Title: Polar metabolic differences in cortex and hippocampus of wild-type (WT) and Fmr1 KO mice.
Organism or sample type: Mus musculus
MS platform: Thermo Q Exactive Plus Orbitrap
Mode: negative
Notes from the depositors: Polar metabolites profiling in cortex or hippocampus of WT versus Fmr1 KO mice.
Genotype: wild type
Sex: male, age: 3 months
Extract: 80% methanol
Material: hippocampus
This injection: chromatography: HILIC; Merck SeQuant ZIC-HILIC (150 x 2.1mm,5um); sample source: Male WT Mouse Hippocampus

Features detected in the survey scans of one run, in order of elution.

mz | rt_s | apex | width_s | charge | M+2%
162.066 | 117 | 1.1e5 | 7 | - | -
144.056 | 117 | 1.0e5 | 7 | - | -
175.062 | 117 | 9.7e4 | 16 | - | -
198.078 | 117 | 9.1e4 | 7 | - | -
172.062 | 117 | 7.5e4 | 6 | - | -
177.077 | 117 | 7.4e4 | 6 | - | -
343.132 | 117 | 7.2e4 | 6 | - | -
771.425 | 117 | 7.1e4 | 10 | - | -
86.023 | 117 | 6.6e4 | 12 | - | -
110.035 | 117 | 6.6e4 | 7 | - | -
225.089 | 117 | 6.6e4 | 6 | - | -
108.019 | 117 | 6.5e4 | 9 | - | -
160.051 | 117 | 6.5e4 | 6 | - | -
202.073 | 117 | 6.4e4 | 7 | - | -
146.035 | 117 | 6.3e4 | 6 | - | -
108.055 | 117 | 5.9e4 | 7 | - | -
138.066 | 117 | 5.7e4 | 7 | - | -
210.078 | 117 | 5.5e4 | 7 | - | -
93.008 | 117 | 5.3e4 | 7 | - | -
125.035 | 117 | 5.2e4 | 6 | - | -
149.107 | 117 | 5.0e4 | 6 | - | -
116.071 | 117 | 4.9e4 | 6 | - | -
184.062 | 117 | 4.6e4 | 6 | - | -
111.055 | 117 | 4.4e4 | 6 | - | -
201.077 | 117 | 4.3e4 | 6 | - | -
260.096 | 117 | 4.0e4 | 7 | - | -
110.999 | 117 | 4.0e4 | 7 | - | -
778.518 | 117 | 3.7e4 | 6 | - | -
349.002 | 117 | 2.9e4 | 14 | - | -
251.105 | 117 | 2.9e4 | 6 | - | -
241.108 | 117 | 5.0e4 | 17 | - | -
347.634 | 117 | 3.8e4 | 10 | - | -
696.275 | 117 | 3.0e4 | 9 | - | -
301.158 | 118 | 1.4e5 | 11 | 1 | -
125.096 | 118 | 1.0e5 | 13 | - | -
515.681 | 118 | 8.6e4 | 12 | 2 | -
161.060 | 118 | 6.4e4 | 7 | - | -
333.008 | 118 | 4.5e4 | 13 | - | -
238.108 | 118 | 4.3e4 | 24 | - | -
340.626 | 119 | 1.2e5 | 9 | - | -
